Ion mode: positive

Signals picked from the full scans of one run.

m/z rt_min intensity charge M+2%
1564.368 4.86 2.1e1 - -
102.033 4.86 4.3e0 - -
649.100 4.87 2.9e1 - -
413.073 4.87 2.5e1 - -
1542.447 4.87 1.0e1 - -
1567.323 4.87 7.1e0 - -
770.206 4.88 2.6e1 - -
102.093 4.88 9.1e0 - -
156.972 4.88 7.1e0 - -
115.961 4.89 1.3e1 - -
111.519 4.90 7.1e0 - -
866.156 4.90 4.1e0 - -
385.128 4.90 3.1e1 - -
113.020 4.91 5.8e0 - -
171.996 4.92 1.3e1 - -
115.968 4.92 1.1e1 - -
709.229 4.93 4.0e0 - -
100.010 4.94 5.1e0 - -
579.186 4.95 1.3e1 - -
184.983 4.96 9.1e0 - -
590.075 4.96 2.0e0 - -
273.170 4.96 1.6e1 - -
177.062 4.96 1.1e1 - -
596.164 4.98 7.3e0 - -
102.092 4.99 6.1e0 - -
126.972 4.99 5.1e0 - -
848.279 4.99 2.0e0 - -
158.007 5.00 2.1e1 - -
111.984 5.00 1.5e1 - -
110.014 5.01 1.1e1 - -
187.961 5.01 4.1e0 - -
207.105 5.02 9.1e0 - -
624.314 5.02 4.1e0 - -
124.953 5.02 4.1e0 - -
129.951 5.02 4.1e0 - -
169.991 5.03 1.8e1 - -
145.939 5.03 1.2e1 - -
738.109 5.03 1.1e1 - -
143.960 5.03 1.0e1 - -
156.969 5.03 9.9e0 - -
